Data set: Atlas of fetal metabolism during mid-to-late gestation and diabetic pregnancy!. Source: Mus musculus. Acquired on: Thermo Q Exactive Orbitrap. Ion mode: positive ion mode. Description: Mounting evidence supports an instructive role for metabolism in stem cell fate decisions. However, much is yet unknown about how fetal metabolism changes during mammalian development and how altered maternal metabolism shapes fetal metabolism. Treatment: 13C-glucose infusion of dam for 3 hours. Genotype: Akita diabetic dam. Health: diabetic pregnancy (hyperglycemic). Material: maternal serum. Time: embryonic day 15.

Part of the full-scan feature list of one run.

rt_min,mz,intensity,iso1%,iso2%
6.81,181.070,1.5e5,-,-
6.81,116.045,1.4e5,-,-
6.81,189.106,1.3e5,-,-
6.81,198.085,1.1e5,-,-
6.81,146.060,1.0e5,-,-
6.81,147.065,8.7e4,-,-
6.81,166.070,8.6e4,-,-
6.81,210.097,8.3e4,-,-
6.81,199.094,8.1e4,-,-
6.81,203.015,6.1e4,-,-
6.81,186.076,6.0e4,-,-
6.81,197.007,5.6e4,-,-
6.81,70.529,5.2e4,-,-
6.81,891.936,5.0e4,-,-
6.81,313.175,4.8e4,-,-
6.81,226.128,4.1e4,-,-
6.81,847.791,3.3e4,-,-
6.86,310.119,4.0e5,-,-
6.86,229.112,3.4e5,-,-
6.86,310.112,3.2e5,-,-
6.86,320.073,3.2e5,21,-
6.86,707.073,2.5e5,-,-
6.86,127.039,2.2e5,-,-
6.86,178.070,2.1e5,-,-
6.86,338.049,2.0e5,-,-
6.86,261.137,1.8e5,-,-
6.86,307.025,1.8e5,-,-
6.86,213.094,1.7e5,-,-
6.86,183.096,1.7e5,-,-
6.86,280.109,1.7e5,-,-
6.86,281.989,1.6e5,-,-
6.86,340.046,1.5e5,-,-
6.86,307.109,1.4e5,-,-
6.86,721.052,1.4e5,-,-
6.86,282.242,1.3e5,-,-
6.86,277.099,1.3e5,-,-
6.86,144.065,1.3e5,-,-
6.86,302.143,1.3e5,-,-
6.86,404.101,1.1e5,-,-
6.86,226.102,1.1e5,-,-
